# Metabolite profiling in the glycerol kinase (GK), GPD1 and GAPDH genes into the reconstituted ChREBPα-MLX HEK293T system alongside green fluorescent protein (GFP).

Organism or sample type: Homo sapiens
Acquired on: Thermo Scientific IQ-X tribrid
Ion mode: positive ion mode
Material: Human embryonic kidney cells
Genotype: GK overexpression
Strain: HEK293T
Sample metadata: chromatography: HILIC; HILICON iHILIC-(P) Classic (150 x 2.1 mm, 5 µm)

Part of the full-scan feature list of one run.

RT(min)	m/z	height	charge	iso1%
2.86	446.219	9.2e4	-	-
2.86	195.081	8.0e4	-	-
2.86	306.264	7.9e4	-	-
2.86	184.061	5.1e4	-	-
2.86	223.108	5.0e4	-	-
2.86	175.108	4.6e4	-	-
2.86	125.090	4.2e4	-	-
2.89	170.098	8.8e4	-	-
2.89	120.102	6.7e4	-	-
2.89	282.120	4.1e4	-	-
2.91	124.076	1.4e5	-	-
2.94	324.092	2.1e5	-	-
2.94	263.096	1.9e5	-	-
2.94	268.098	1.0e5	-	-
2.94	323.096	5.7e4	-	-
2.94	267.103	3.8e4	-	-
2.96	102.128	3.6e5	-	-
2.96	194.118	2.0e5	-	-
2.96	149.082	4.3e4	-	-
2.96	218.067	4.1e4	-	-
2.99	139.915	4.5e4	-	-
3.01	153.066	3.6e4	-	-
3.04	176.038	4.6e5	-	-
3.04	148.097	1.1e5	-	-
3.07	230.104	5.1e4	-	-
3.09	113.071	6.6e4	-	-
3.09	172.043	4.4e4	-	-
3.09	112.039	4.2e4	-	-
3.12	208.133	6.0e4	-	-
3.14	321.060	6.3e4	-	-
3.17	137.046	4.2e5	1	6
3.17	86.060	3.2e5	-	-
3.17	229.103	2.4e5	-	-
3.17	258.170	1.6e5	1	17
3.17	216.123	6.8e4	-	-
3.19	215.103	5.3e4	-	-
3.24	90.055	4.7e5	-	-
3.24	74.060	7.9e4	-	-
3.24	182.056	5.3e4	-	-
3.26	245.113	5.0e4	-	-
3.26	220.149	3.7e4	-	-
3.31	154.061	7.7e4	-	-
3.31	110.060	6.0e4	-	-
3.31	286.104	4.3e4	-	-
3.31	302.197	4.0e4	-	-
3.34	206.118	5.7e5	1	8
3.34	272.186	2.5e5	1	15
3.34	220.098	7.0e4	-	-
3.36	246.158	2.1e5	-	-
3.36	187.097	7.9e4	-	-
3.36	304.212	7.8e4	-	-
3.36	141.066	7.3e4	-	-
3.36	246.151	5.3e4	-	-
3.41	212.102	4.5e4	-	-
3.44	83.060	2.9e5	1	7
3.44	151.061	2.3e5	1	8
3.46	90.055	5.3e5	-	-
3.46	283.104	1.2e5	-	-
3.49	221.127	4.7e4	-	-
3.51	230.085	3.5e5	1	10
3.51	99.055	2.1e5	-	-
3.51	469.197	2.0e5	1	22
3.53	356.092	5.2e5	1	17
3.53	251.078	5.0e5	1	12
3.53	83.060	3.5e5	-	-
3.53	137.046	2.8e5	-	-
3.53	485.171	2.6e5	1	21
3.53	340.118	2.1e5	-	-
3.53	317.139	2.0e5	-	-
3.53	289.034	1.2e5	-	-
3.53	421.200	7.9e4	-	-
3.53	448.218	6.9e4	-	-
3.53	280.056	6.8e4	-	-
3.53	339.121	6.4e4	-	-
3.53	305.117	4.8e4	-	-
3.53	316.151	4.8e4	-	-
3.53	219.260	4.3e4	-	-
3.53	437.232	4.2e4	-	-
3.53	262.074	3.9e4	-	-
3.53	372.320	3.7e4	-	-
3.56	150.113	1.2e5	-	-
3.56	223.126	8.4e4	-	-
3.56	273.060	5.6e4	-	-
3.58	248.128	1.7e5	-	-
3.58	175.108	1.7e5	1	10
3.58	224.128	1.6e5	-	-
3.58	355.096	1.1e5	-	-
3.58	461.211	9.8e4	1	25
3.58	484.174	5.3e4	-	-
3.58	468.200	5.1e4	-	-
3.58	221.134	4.9e4	-	-
3.58	325.213	4.4e4	-	-
3.58	296.030	4.4e4	-	-
3.61	135.121	6.6e5	-	-
3.61	90.055	6.3e5	-	-
3.61	172.097	3.2e5	1	9
3.61	184.097	3.0e5	-	-
3.61	220.134	2.0e5	-	-
3.61	86.096	2.0e5	-	-
3.61	400.245	9.3e4	-	-
